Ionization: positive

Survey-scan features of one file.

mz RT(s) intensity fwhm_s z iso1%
165.988 580 1.2e1 7 - -
126.982 580 6.1e0 3 - -
100.012 582 6.1e0 4 - -
117.928 582 5.1e0 4 - -
339.294 582 1.2e1 4 - -
117.956 583 1.4e1 5 - -
110.021 583 3.7e1 9 - -
1183.954 583 4.1e0 3 - -
141.968 585 6.8e1 4 - -
111.522 585 2.2e1 5 - -
114.970 586 1.1e1 13 - -
101.504 586 8.1e0 6 - -
154.996 587 2.2e1 5 - -
262.891 587 5.1e0 4 - -
130.011 587 4.1e0 3 - -
128.951 588 6.3e1 4 - -
140.994 588 2.0e1 6 - -
468.262 588 6.1e0 5 - -
100.507 589 2.7e1 4 - -
182.989 589 2.5e1 3 - -
100.966 589 3.0e0 4 - -
130.970 589 5.9e1 40 - -
155.988 589 5.1e0 4 - -
169.980 590 2.0e1 12 - -
114.066 590 9.1e0 5 - -
185.978 590 5.1e0 4 - -
112.520 591 1.5e1 6 - -
156.975 591 1.2e1 2 - -
137.960 591 7.1e0 3 - -
139.994 592 3.6e1 5 - -
115.969 592 3.2e1 4 - -
111.527 592 1.9e1 4 - -
139.024 592 8.1e0 6 - -
114.071 592 6.5e0 10 - -
183.086 593 7.8e1 6 - -
129.960 593 4.3e0 5 - -
952.295 593 4.1e0 5 - -
171.150 594 4.1e0 3 - -
184.989 595 2.0e1 5 - -
159.969 595 1.8e1 4 - -
165.988 596 1.1e1 5 - -
101.508 596 8.1e0 5 - -
128.954 597 7.4e1 29 - -
110.018 598 4.4e1 11 - -
449.290 598 1.3e1 5 - -
143.950 598 1.3e1 4 - -
163.998 598 8.1e0 5 - -
467.251 598 1.5e1 3 - -
102.510 598 4.1e0 5 - -
139.990 599 3.8e1 8 - -
129.951 599 5.1e0 5 - -
100.509 599 3.2e1 16 - -
159.964 599 1.4e1 5 - -
153.993 599 1.4e1 3 - -
1705.236 599 6.1e0 4 - -
186.962 600 6.6e1 9 - -
110.021 600 3.9e1 13 - -
139.030 600 6.3e0 7 - -
113.967 601 7.0e1 8 - -
154.996 601 2.6e1 5 - -
1191.700 601 7.1e0 4 - -
318.299 601 5.5e1 5 - -
111.521 602 2.6e1 8 - -
460.273 603 4.8e1 3 - -
119.089 603 1.4e1 4 - -
154.002 603 7.1e0 4 - -
141.963 603 7.8e1 4 - -
432.234 603 1.2e1 2 - -
109.018 603 4.3e0 3 - -
139.992 604 4.6e1 10 - -
199.983 604 8.1e0 2 - -
100.016 604 5.8e0 4 - -
143.966 604 2.5e1 6 - -
178.994 604 6.1e0 5 - -
102.034 605 8.1e0 3 - -
282.923 605 6.5e0 6 - -
154.994 606 2.8e1 8 - -
184.981 606 2.2e1 4 - -
485.335 606 4.9e0 5 - -
449.272 607 2.1e1 8 - -
172.977 607 9.1e0 10 - -
201.002 608 5.1e0 4 - -
141.964 608 6.8e1 3 - -
199.999 609 9.1e0 5 - -
113.967 610 6.8e1 6 - -
135.117 610 3.8e1 4 - -
184.993 610 2.6e1 5 - -
240.886 610 3.0e0 6 - -
112.017 610 8.5e1 51 - -
186.963 610 5.4e1 7 - -
100.509 610 3.2e1 9 - -
182.973 610 1.6e1 4 - -
191.181 611 2.5e1 5 - -
111.524 611 2.1e1 4 - -
114.015 611 5.7e0 6 - -
139.991 612 4.6e1 4 - -
115.969 612 2.7e1 7 - -
110.019 613 4.8e1 8 - -
112.521 613 1.8e1 10 - -
258.889 613 1.6e1 6 - -
159.971 614 1.3e1 4 - -
139.019 614 7.1e0 5 - -
113.964 614 7.7e1 12 - -
140.995 614 2.1e1 4 - -
332.277 614 1.9e1 4 - -
199.169 614 5.1e0 5 - -
191.186 615 5.3e1 3 - -
360.309 615 2.8e1 5 - -
135.121 616 5.7e1 6 - -
390.322 616 3.6e1 3 - -
346.295 616 1.1e2 6 - -
347.303 616 2.4e1 4 - -
404.354 616 1.1e1 4 - -
733.299 617 4.6e1 5 - -
703.887 617 1.1e1 5 - -
706.343 617 8.0e1 5 - -
141.965 617 5.4e1 4 - -
593.260 617 2.6e1 5 - -
209.194 617 1.5e1 9 - -
705.852 618 9.8e1 5 - -
366.149 618 9.5e1 3 2 50
704.840 618 7.5e1 6 - -
678.371 618 5.0e1 5 - -
243.216 618 4.4e1 6 - -
115.965 618 2.3e1 5 - -
728.300 618 2.3e1 4 - -
112.964 618 1.4e1 5 - -
376.317 618 1.2e1 5 - -
757.371 618 9.1e0 3 - -
515.331 619 7.5e1 7 - -
516.321 619 2.2e1 7 - -
668.346 619 1.9e1 8 - -
715.328 619 1.9e1 3 - -
781.286 619 1.7e1 4 - -
833.202 619 1.5e1 4 - -
149.137 619 1.5e1 6 - -
114.966 619 7.1e0 4 - -
571.243 619 5.0e1 8 - -
568.241 619 3.7e1 4 - -
779.303 619 2.9e1 6 - -
1406.648 620 1.6e1 4 - -
407.193 620 1.5e1 7 - -
101.070 620 1.1e1 5 - -
135.116 620 3.3e1 3 - -
752.277 620 1.7e1 4 1 29
829.236 620 1.2e1 6 - -
117.953 621 1.4e1 5 - -
381.266 622 7.5e1 4 - -
453.268 622 8.1e0 5 - -
572.256 623 1.3e1 5 - -
100.016 623 1.0e1 4 - -
165.983 623 1.0e1 4 - -
186.968 623 6.0e1 10 - -
390.322 623 3.7e1 6 - -
733.287 623 3.1e1 4 - -
115.968 623 2.5e1 7 - -
111.519 623 2.1e1 9 - -
145.957 624 1.2e1 6 - -
128.952 625 3.9e1 4 - -
100.512 625 2.8e1 7 - -
139.992 625 4.1e1 8 - -
100.506 625 3.1e1 4 - -
143.966 626 2.8e1 4 - -
172.001 626 9.2e0 4 - -
113.966 626 6.8e1 13 - -
498.250 626 3.3e1 6 - -
1463.805 626 4.1e0 3 - -
617.245 627 4.0e1 4 - -
111.987 627 2.5e1 5 - -
540.315 628 9.5e1 4 - -
181.127 628 6.1e1 7 - -
617.263 628 3.9e1 7 - -
126.969 628 1.1e1 4 - -
332.141 628 8.1e0 6 - -
112.521 629 1.4e1 5 - -
109.022 629 6.1e0 5 - -
433.222 629 6.1e0 4 - -
114.066 629 5.9e0 5 - -
153.137 629 4.1e0 4 - -
184.988 630 3.5e1 6 - -
143.967 630 2.1e1 5 - -
163.101 630 7.1e0 4 - -
115.965 631 2.6e1 4 - -
159.970 631 1.6e1 4 - -
100.509 631 3.8e1 7 - -
142.982 631 1.3e1 4 - -
130.969 632 4.3e1 5 - -
522.244 632 2.6e1 4 - -
112.519 632 1.7e1 4 - -
115.970 633 2.7e1 5 - -
145.950 633 1.5e1 7 - -
117.963 633 1.3e1 4 - -
437.189 633 7.1e0 4 - -
102.091 633 5.1e0 6 - -
110.020 634 4.2e1 8 - -
293.216 634 3.1e1 4 - -
708.409 634 2.7e1 3 - -
1375.745 634 1.6e1 3 - -
678.361 634 1.3e1 5 - -
367.147 634 8.1e1 4 - -
497.316 634 6.6e1 6 - -
158.967 635 1.0e2 7 - -
128.952 635 3.7e1 4 - -
287.146 636 5.1e0 4 - -
100.011 638 1.1e1 4 - -
115.969 638 3.2e1 4 - -
144.990 638 7.1e0 4 - -
128.956 639 5.4e1 7 - -
111.979 639 2.3e1 8 - -
154.993 639 1.8e1 8 - -
111.520 640 2.4e1 4 - -
169.978 640 1.6e1 7 - -
142.992 640 1.4e1 4 - -
186.968 641 5.1e1 9 - -
492.273 642 4.3e1 3 - -
156.984 642 1.4e1 5 - -
114.078 642 1.4e1 3 - -
159.967 642 1.3e1 4 - -
236.939 642 7.1e0 4 - -
101.072 643 1.1e1 5 - -
314.947 643 3.0e0 2 - -
1047.597 643 5.1e0 3 - -
1046.532 644 1.4e1 4 - -
127.971 644 4.7e0 6 - -
141.970 644 7.3e1 5 - -
182.996 644 1.8e1 4 - -
117.966 644 1.4e1 4 - -
163.998 644 6.4e0 4 - -
229.158 645 6.4e0 4 - -
113.967 645 6.9e1 11 - -
125.968 645 9.5e0 5 - -
110.965 645 4.1e0 3 - -
172.982 646 7.7e0 4 - -
617.265 646 6.0e1 4 - -
128.953 646 4.6e1 5 - -
111.978 647 1.8e1 6 - -
145.933 647 1.5e1 3 - -
140.955 647 6.1e0 4 - -
114.073 648 1.0e1 8 - -
124.963 648 9.1e0 4 - -
102.084 648 6.4e0 6 - -
110.019 649 4.4e1 18 - -
130.968 649 3.5e1 5 - -
115.967 649 3.2e1 8 - -
169.975 649 1.6e1 6 - -
158.967 649 1.1e2 20 - -
186.966 650 5.4e1 5 - -
144.989 650 1.2e1 8 - -
139.992 651 4.6e1 15 - -
149.031 651 7.8e0 4 - -
1047.575 651 1.0e1 4 - -
100.009 651 1.0e1 6 - -
155.992 651 7.1e0 5 - -
156.992 652 1.8e1 4 - -
140.996 652 1.6e1 5 - -
147.955 652 7.5e0 5 - -
153.986 653 9.2e0 5 - -
145.927 653 8.1e0 2 - -
520.275 654 6.8e1 5 - -
115.964 654 2.6e1 2 - -
101.087 654 5.9e0 6 - -
364.327 654 3.5e0 5 - -
243.884 654 9.1e0 6 - -
128.959 655 4.6e1 3 - -
1016.510 655 2.3e1 4 - -
154.990 655 1.8e1 4 - -
112.960 655 1.6e1 9 - -
159.967 656 1.2e1 8 - -
143.963 656 4.5e1 9 - -
140.998 656 2.9e1 8 - -
111.521 656 2.5e1 5 - -
279.225 656 1.6e1 4 - -
331.141 657 2.7e1 4 - -
154.995 657 2.0e1 4 - -
366.360 657 1.9e1 6 - -
275.201 657 6.9e0 3 - -
117.933 657 3.0e0 4 - -
169.986 658 1.8e1 6 - -
165.988 658 1.4e1 5 - -
156.992 659 1.9e1 7 - -
100.508 659 3.2e1 7 - -
111.524 659 2.8e1 7 - -
366.373 659 1.6e1 3 - -
149.941 659 5.4e0 4 - -
187.585 659 4.1e0 5 - -
1016.571 660 2.3e1 3 - -
351.157 660 3.1e1 5 - -
113.968 661 6.6e1 5 - -
182.994 661 2.6e1 3 - -
259.203 661 1.2e1 3 - -
184.988 662 3.6e1 3 - -
135.122 662 9.1e0 5 - -
102.028 662 8.1e0 6 - -
518.390 662 3.9e0 3 - -
113.026 662 1.8e1 5 - -
243.887 662 1.1e1 4 - -
113.967 663 7.0e1 36 - -
186.964 663 5.1e1 5 - -
112.516 663 1.6e1 10 - -
110.017 664 4.5e1 6 - -
154.998 664 2.1e1 4 - -
499.327 664 1.5e1 6 - -
140.956 664 1.3e1 4 - -
100.011 664 1.3e1 6 - -
117.955 664 1.0e1 4 - -
159.969 665 1.2e1 4 - -
128.951 665 4.1e1 4 - -
696.434 665 2.4e1 5 - -
114.076 665 1.2e1 6 - -
146.970 665 6.1e0 4 - -
111.985 666 2.2e1 6 - -
139.022 666 9.1e0 4 - -
182.979 667 2.4e1 5 - -
140.997 667 1.9e1 6 - -
113.015 667 1.8e1 7 - -
142.995 668 9.5e0 6 - -
139.992 668 5.4e1 18 - -
110.519 668 9.1e0 6 - -
172.978 668 6.4e0 5 - -
115.966 669 2.8e1 7 - -
158.006 669 7.1e0 6 - -
100.510 670 4.4e1 26 - -
101.071 670 2.2e1 5 - -
955.584 671 2.0e1 5 - -
501.283 671 1.9e1 3 - -
141.967 672 7.4e1 3 - -
110.019 672 4.3e1 14 - -
143.968 672 3.1e1 11 - -
533.246 672 9.1e0 5 - -
480.312 673 8.4e1 5 - -
158.964 673 7.9e1 5 - -
576.246 673 8.1e0 4 - -
503.341 673 8.1e0 4 - -
531.210 673 1.8e1 4 - -
154.987 674 2.3e1 4 - -
145.964 674 1.4e1 4 - -
142.987 674 1.4e1 3 - -
128.957 674 3.9e1 3 - -
112.520 674 1.7e1 3 - -
287.126 674 1.0e1 6 - -
289.129 675 1.8e1 3 - -
117.959 675 1.2e1 7 - -
543.315 675 4.9e1 10 - -
144.991 675 1.3e1 6 - -
982.545 676 5.6e1 6 1 56
101.069 676 7.1e0 3 - -
337.280 677 1.1e2 4 - -
619.258 677 4.9e1 5 1 49
1009.520 677 4.6e1 6 - -
141.000 677 2.2e1 8 - -
558.173 677 6.2e1 7 - -
241.889 677 1.8e1 4 - -
366.401 677 1.4e1 4 - -
559.188 678 6.1e1 4 - -
259.215 678 1.7e1 6 - -
1032.446 678 1.0e1 4 - -
500.281 678 3.5e1 4 - -
1063.487 678 2.1e1 3 - -
546.365 679 1.1e2 4 - -
532.352 679 9.3e1 5 1 36
261.229 679 6.9e1 6 - -
117.967 679 9.1e0 4 - -
701.392 680 3.4e1 5 - -
171.996 680 6.1e0 3 - -
260.211 681 6.5e0 6 - -
559.176 681 4.6e1 5 - -
144.988 682 1.1e1 6 - -
115.969 682 2.9e1 6 - -
143.967 682 2.7e1 6 - -
112.517 683 2.1e1 5 - -
112.964 684 1.2e1 5 - -
101.518 684 5.1e0 4 - -
114.016 684 5.1e0 4 - -
538.303 684 8.4e1 3 - -
263.244 684 2.0e1 7 - -
158.969 685 8.1e1 19 - -
137.975 685 1.0e1 4 - -
993.583 685 1.1e1 5 - -
159.975 685 1.1e1 5 - -
110.020 686 4.3e1 20 - -
262.215 686 1.6e1 5 - -
1056.603 686 1.9e1 3 - -
114.020 686 8.1e0 7 - -
460.282 687 5.2e1 5 - -
101.074 687 1.3e1 8 - -
139.992 688 4.5e1 4 - -
634.214 688 5.1e1 5 - -
366.369 688 2.2e1 6 - -
577.185 688 1.4e1 5 - -
1156.577 688 1.1e1 2 - -
596.327 689 7.8e1 4 - -
637.213 689 7.5e1 10 - -
115.967 689 3.7e1 5 - -
338.287 689 2.7e1 9 - -
111.982 689 1.5e1 6 - -
602.278 689 4.6e1 4 - -
639.221 689 1.8e1 4 - -
157.003 689 9.6e0 4 - -
149.964 689 7.1e0 7 - -
636.230 690 5.2e1 5 - -
